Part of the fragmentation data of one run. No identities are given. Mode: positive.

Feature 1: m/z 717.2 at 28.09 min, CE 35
strong (>30%): 490.7 609.1 579.8 586.0 491.5 642.9 219.7
medium (5-30%): 265.1 681.0

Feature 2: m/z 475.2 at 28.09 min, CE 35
strong (>30%): 249.1

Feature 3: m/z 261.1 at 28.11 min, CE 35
strong (>30%): 243.1
medium (5-30%): 129.0

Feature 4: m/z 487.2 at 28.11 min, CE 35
strong (>30%): 261.1 243.2
medium (5-30%): 197.1

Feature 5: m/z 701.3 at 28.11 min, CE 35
strong (>30%): 476.2 475.1 630.4 554.2 244.6
medium (5-30%): 583.0

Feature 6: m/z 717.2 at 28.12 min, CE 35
strong (>30%): 490.6 491.5 457.4 681.4
medium (5-30%): 630.2 453.2 699.1 337.1 228.0 470.1

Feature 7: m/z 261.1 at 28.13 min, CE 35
strong (>30%): 243.1
weak (<5%): 129.0

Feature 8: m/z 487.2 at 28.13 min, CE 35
strong (>30%): 261.2 243.1
weak (<5%): 274.2 225.2 260.0

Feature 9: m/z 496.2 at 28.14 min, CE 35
strong (>30%): 270.2 478.3
medium (5-30%): 269.5 477.7 485.8 447.0 489.8 452.4 288.2 424.4 460.1 320.1 383.4 331.2 220.2 173.1 362.9 202.9 408.3
weak (<5%): 450.5 479.1 314.9

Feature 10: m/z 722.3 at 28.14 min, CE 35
strong (>30%): 609.7 496.0 499.9 563.6 590.9
medium (5-30%): 704.1 686.3 540.5 485.3 606.6 478.6

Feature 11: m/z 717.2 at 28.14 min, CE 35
strong (>30%): 681.0 491.1 615.5 698.9
medium (5-30%): 264.8 496.8 601.5 490.3 497.4

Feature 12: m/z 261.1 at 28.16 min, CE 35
strong (>30%): 243.1
medium (5-30%): 129.0

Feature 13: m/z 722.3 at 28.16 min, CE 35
strong (>30%): 496.0 704.3 705.5 365.0 479.5
medium (5-30%): 394.1 433.1 228.1 452.3 461.2 495.1 274.5 692.3 686.1 646.1

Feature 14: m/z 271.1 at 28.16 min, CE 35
strong (>30%): 253.1 225.2 157.0 156.0
medium (5-30%): 224.2 110.1
weak (<5%): 111.1

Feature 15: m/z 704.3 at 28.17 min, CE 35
strong (>30%): 686.3 539.0 559.5 668.5 203.7 484.3 590.6 431.1 317.2
medium (5-30%): 489.4 684.5 289.3 486.3 640.6 496.3 521.1 585.6 573.3 598.4 557.2 210.0 661.6

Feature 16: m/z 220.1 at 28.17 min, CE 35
strong (>30%): 202.0
medium (5-30%): 184.0 89.9 174.0

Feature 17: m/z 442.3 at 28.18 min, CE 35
strong (>30%): 230.1
weak (<5%): 213.2

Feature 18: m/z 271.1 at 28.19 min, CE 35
strong (>30%): 253.1 225.2 156.0 157.1
medium (5-30%): 224.1 109.9
weak (<5%): 111.0

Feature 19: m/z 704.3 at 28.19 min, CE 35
strong (>30%): 538.9 686.3 607.5 557.0 685.6 520.5 396.9
medium (5-30%): 477.9

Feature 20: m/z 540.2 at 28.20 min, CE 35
strong (>30%): 522.1
medium (5-30%): 521.1 319.0
weak (<5%): 432.4 327.3 413.2 409.3 205.0

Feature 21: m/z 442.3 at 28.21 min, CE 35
strong (>30%): 230.2
weak (<5%): 213.1

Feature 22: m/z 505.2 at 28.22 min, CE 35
strong (>30%): 279.2

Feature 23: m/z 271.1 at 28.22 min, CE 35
strong (>30%): 253.1 225.1 157.0 156.0
medium (5-30%): 224.3 110.0
weak (<5%): 110.9 211.0

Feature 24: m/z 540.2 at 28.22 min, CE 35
strong (>30%): 522.3
medium (5-30%): 521.7 211.1 409.5 426.3 521.0 327.4 432.3 313.7 280.4
weak (<5%): 374.9 328.6 393.3 530.4 532.3 498.6

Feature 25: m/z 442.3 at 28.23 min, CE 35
strong (>30%): 230.2
weak (<5%): 213.2

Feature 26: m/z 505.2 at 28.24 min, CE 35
strong (>30%): 279.1

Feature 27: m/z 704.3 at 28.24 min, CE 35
strong (>30%): 647.1 539.1 588.5 670.6
medium (5-30%): 525.6 626.5 521.0 520.2 478.4 538.1 690.0 426.4

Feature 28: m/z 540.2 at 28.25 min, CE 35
strong (>30%): 522.1
medium (5-30%): 432.0 530.6 430.8 213.2 528.2
weak (<5%): 319.0 531.5 279.1 281.2 317.8

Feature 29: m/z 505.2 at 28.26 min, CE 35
strong (>30%): 279.1

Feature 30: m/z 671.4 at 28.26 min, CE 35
strong (>30%): 428.3 355.3 300.2 354.3 654.5
medium (5-30%): 272.2 372.3 244.3 255.2 411.2 281.2 317.2 653.4
weak (<5%): 480.3 636.5 226.2 243.1 440.0 650.0 213.3 210.0 498.2

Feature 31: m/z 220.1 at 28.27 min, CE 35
strong (>30%): 202.1
medium (5-30%): 184.1 90.0 174.2

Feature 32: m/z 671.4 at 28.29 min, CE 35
strong (>30%): 428.5 272.2 411.2
medium (5-30%): 524.4 227.0 299.9 654.5 372.3 210.1 354.4 283.3 244.2
weak (<5%): 226.2

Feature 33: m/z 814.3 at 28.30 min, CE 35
strong (>30%): 796.2 521.1
medium (5-30%): 539.0 318.2 497.0 444.6 671.7 660.9 751.2 595.4
weak (<5%): 563.6 430.9 683.5

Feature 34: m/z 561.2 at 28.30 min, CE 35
strong (>30%): 543.2 471.2
medium (5-30%): 489.2 268.1 292.2
weak (<5%): 501.4 340.3 283.4 543.8 460.6

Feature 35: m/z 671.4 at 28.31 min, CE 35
strong (>30%): 428.2 355.4 299.9 354.3
medium (5-30%): 272.2 372.4 636.5 654.4 411.3 410.4 244.2 255.0 226.1 280.4 496.7 449.0 383.2 208.1 497.6
weak (<5%): 632.9 480.5 374.1

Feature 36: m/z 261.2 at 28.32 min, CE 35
strong (>30%): 243.1
medium (5-30%): 129.0
weak (<5%): 244.1 147.1

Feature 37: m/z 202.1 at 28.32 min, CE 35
strong (>30%): 156.1

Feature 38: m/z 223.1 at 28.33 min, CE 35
strong (>30%): 119.9
weak (<5%): 206.0

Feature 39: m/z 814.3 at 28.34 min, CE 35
strong (>30%): 539.1 796.1 751.7 318.3 703.2 699.7 521.3
medium (5-30%): 484.6 518.3 685.1 431.0 497.4 717.7 536.0 379.5

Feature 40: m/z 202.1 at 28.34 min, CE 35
strong (>30%): 156.1
weak (<5%): 184.1

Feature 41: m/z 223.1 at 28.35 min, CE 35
strong (>30%): 120.0

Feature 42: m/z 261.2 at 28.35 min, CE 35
strong (>30%): 243.1
medium (5-30%): 129.0
weak (<5%): 147.0 244.1

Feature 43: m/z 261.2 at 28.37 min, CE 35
strong (>30%): 243.1
medium (5-30%): 129.0
weak (<5%): 147.1 244.1

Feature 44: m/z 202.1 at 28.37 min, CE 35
strong (>30%): 156.0

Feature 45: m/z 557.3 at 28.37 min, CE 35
strong (>30%): 279.2
medium (5-30%): 495.1
weak (<5%): 451.8

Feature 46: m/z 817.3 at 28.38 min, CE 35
strong (>30%): 521.0 431.0 798.9 539.3
medium (5-30%): 671.2 651.2 657.4 540.6 595.1 786.1 559.3
weak (<5%): 600.5

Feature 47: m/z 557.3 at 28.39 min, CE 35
strong (>30%): 279.2
medium (5-30%): 450.9 411.4 391.9
weak (<5%): 539.2

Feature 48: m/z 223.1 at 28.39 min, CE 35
strong (>30%): 119.9
weak (<5%): 206.0

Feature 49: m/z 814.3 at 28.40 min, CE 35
strong (>30%): 521.2 466.2 337.9
medium (5-30%): 318.1 479.3

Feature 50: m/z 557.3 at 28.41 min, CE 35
strong (>30%): 279.2
medium (5-30%): 262.4
weak (<5%): 539.7 494.0 495.6 291.6

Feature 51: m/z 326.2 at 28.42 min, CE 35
strong (>30%): 211.0 213.1
medium (5-30%): 183.0

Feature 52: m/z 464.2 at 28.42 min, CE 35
strong (>30%): 292.1 446.3 447.4
medium (5-30%): 349.1 275.1 429.4
weak (<5%): 331.3 173.1

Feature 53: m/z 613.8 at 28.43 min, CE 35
strong (>30%): 605.8 594.9 532.7 519.8 569.3 577.0 441.9
medium (5-30%): 258.2 410.9 481.7 417.3 570.1 572.1 186.1 506.5 229.2 407.4 448.7 175.3 425.2 403.4 599.7

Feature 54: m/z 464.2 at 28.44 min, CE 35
strong (>30%): 292.2 446.3 447.4
medium (5-30%): 349.3 275.0 429.2
weak (<5%): 181.1

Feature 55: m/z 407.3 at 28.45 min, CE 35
strong (>30%): 147.0 233.2 261.2 260.4 372.3
medium (5-30%): 130.1 129.1 389.4 398.2 242.2 120.0
weak (<5%): 310.6 278.9 395.3

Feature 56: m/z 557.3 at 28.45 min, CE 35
strong (>30%): 279.1 280.2
medium (5-30%): 500.3 338.2
weak (<5%): 228.4 407.5 409.1

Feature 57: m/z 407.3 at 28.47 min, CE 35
strong (>30%): 147.1 130.1 261.1
medium (5-30%): 233.1 260.2 129.1 372.4 395.7 307.3
weak (<5%): 332.5 361.3 335.2 371.6 345.2 279.2

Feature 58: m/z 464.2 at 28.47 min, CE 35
strong (>30%): 292.1 446.2
medium (5-30%): 447.2 349.3 275.0 429.3
weak (<5%): 180.9 173.0 274.2

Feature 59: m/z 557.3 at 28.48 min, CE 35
strong (>30%): 279.0 280.1
medium (5-30%): 549.1 355.5 441.4 426.5
weak (<5%): 336.3 409.4 181.8

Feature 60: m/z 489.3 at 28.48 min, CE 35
strong (>30%): 247.2 342.2 324.2 471.2
medium (5-30%): 243.0 229.2 147.9 472.2 424.8 296.1 454.2 323.4 297.2 389.8
weak (<5%): 400.3 166.1 453.4 259.0 442.5 244.1 313.3 426.7

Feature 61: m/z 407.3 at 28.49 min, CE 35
strong (>30%): 147.1 233.3 372.3 261.2 260.1 130.1
medium (5-30%): 398.3 129.0 279.2 318.1 308.9 366.0 146.5 362.5 232.5 242.2 120.1
weak (<5%): 371.1 316.0 294.1 397.2 267.1

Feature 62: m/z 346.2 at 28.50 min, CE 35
strong (>30%): 247.1
medium (5-30%): 229.2
weak (<5%): 186.9 212.1 257.2 328.3 300.1 286.2 213.0

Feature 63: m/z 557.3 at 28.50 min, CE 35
strong (>30%): 279.4 280.2 505.5
medium (5-30%): 522.5 263.3 442.5 198.0 267.3 541.4 335.9 540.4 512.2 356.4 500.3 312.3 411.0
weak (<5%): 444.5 318.2

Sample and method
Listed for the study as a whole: food metagenome, blank sample
Instrument: LTQ-FT (Thermo Fisher Scientific)
Sample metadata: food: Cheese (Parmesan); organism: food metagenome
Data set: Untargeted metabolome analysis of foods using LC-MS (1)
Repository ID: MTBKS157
